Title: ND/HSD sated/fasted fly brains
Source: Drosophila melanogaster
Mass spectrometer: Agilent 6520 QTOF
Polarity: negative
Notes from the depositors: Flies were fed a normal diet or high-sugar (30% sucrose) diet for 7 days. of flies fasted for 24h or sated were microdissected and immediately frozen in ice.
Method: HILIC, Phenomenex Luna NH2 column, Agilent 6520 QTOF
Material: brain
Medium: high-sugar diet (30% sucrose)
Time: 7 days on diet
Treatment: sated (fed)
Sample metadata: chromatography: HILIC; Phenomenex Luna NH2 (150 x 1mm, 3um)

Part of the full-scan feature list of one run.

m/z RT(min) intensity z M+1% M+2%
550.947 11.25 1.1e4 - - -
805.985 11.25 9.9e3 - - -
608.987 11.25 9.6e3 - - -
584.943 11.25 6.9e3 - - -
119.034 11.25 5.5e3 - - -
176.982 11.25 3.8e3 - - -
117.012 11.26 4.8e4 - - -
363.023 11.26 2.7e4 1 10 -
445.023 11.26 2.0e4 - - -
527.021 11.26 1.5e4 1 17 36
281.021 11.26 1.4e4 - - -
321.014 11.26 8.7e3 - - -
403.015 11.26 8.2e3 - - -
447.020 11.26 6.8e3 - - -
584.975 11.26 6.8e3 1 17 -
610.929 11.26 3.9e3 - - -
526.985 11.28 1.4e4 - - -
338.935 11.28 9.7e3 - - -
446.980 11.28 6.7e3 - - -
198.973 11.28 6.4e3 - - -
526.902 11.28 5.9e3 - - -
422.938 11.28 5.6e3 - - -
502.857 11.28 3.9e3 - - -
378.928 11.28 3.8e3 - - -
528.901 11.28 3.7e3 - - -
316.888 11.28 3.7e3 - - -
154.103 11.31 9.5e3 - - -
362.940 11.31 4.4e3 - - -
586.976 11.33 4.6e3 - - -
528.936 11.33 4.1e3 - - -
609.018 11.35 8.9e3 - - -
608.935 11.35 5.2e3 - - -
584.892 11.35 4.2e3 - - -
141.015 11.38 2.0e5 1 5 1
116.971 11.38 4.6e4 - - -
305.021 11.38 4.1e4 1 9 -
362.979 11.38 2.6e4 1 9 -
154.060 11.38 8.3e3 - - -
386.941 11.38 7.5e3 - - -
584.941 11.38 6.4e3 1 18 -
422.936 11.38 6.4e3 - - -
328.982 11.38 6.0e3 - - -
388.027 11.38 5.5e3 - - -
484.974 11.38 5.4e3 - - -
608.904 11.38 5.1e3 - - -
172.956 11.38 4.3e3 - - -
502.977 11.40 8.5e3 - - -
444.939 11.40 4.6e3 - - -
283.019 11.40 4.6e3 - - -
502.896 11.40 3.6e3 - - -
280.976 11.41 1.4e4 1 9 -
480.897 11.41 4.4e3 - - -
362.897 11.41 4.4e3 - - -
562.896 11.41 4.2e3 - - -
584.858 11.41 3.8e3 - - -
460.931 11.41 3.7e3 - - -
280.894 11.41 3.6e3 - - -
668.857 11.41 3.6e3 - - -
214.046 11.41 3.5e3 - - -
198.973 11.43 5.7e3 - - -
304.938 11.43 5.4e3 - - -
263.011 11.43 4.3e3 - - -
502.857 11.43 3.7e3 - - -
94.963 11.45 1.0e4 - - -
422.978 11.45 6.1e3 - - -
256.977 11.45 5.1e3 - - -
398.936 11.45 4.3e3 - - -
562.933 11.45 4.1e3 - - -
173.000 11.45 3.9e3 - - -
396.935 11.45 3.6e3 - - -
290.892 11.45 3.5e3 - - -
644.893 11.48 3.6e3 - - -
338.935 11.50 1.2e4 - - -
420.938 11.50 9.2e3 - - -
478.896 11.50 4.8e3 - - -
456.852 11.53 3.7e3 - - -
316.888 11.55 6.2e3 - - -
256.932 11.55 5.0e3 - - -
282.974 11.55 4.3e3 - - -
340.933 11.56 7.3e3 - - -
258.846 11.56 3.6e3 - - -
538.852 11.56 3.5e3 - - -
314.891 11.58 6.4e3 - - -
805.985 11.60 1.1e4 1 19 -
119.034 11.60 5.2e3 - - -
398.892 11.60 4.6e3 - - -
396.893 11.60 4.4e3 - - -
723.484 11.63 4.6e3 - - -
396.935 11.65 4.3e3 - - -
386.984 11.65 4.0e3 - - -
154.104 11.65 3.7e3 - - -
550.672 11.65 3.5e3 - - -
119.075 11.66 5.9e3 - - -
723.506 11.66 4.3e3 2 80 -
250.878 11.66 3.9e3 - - -
94.924 11.68 1.4e4 - - -
292.845 11.68 5.6e3 - - -
250.833 11.68 3.6e3 - - -
806.002 11.71 1.1e4 - - -
268.844 11.75 2.7e4 - - -
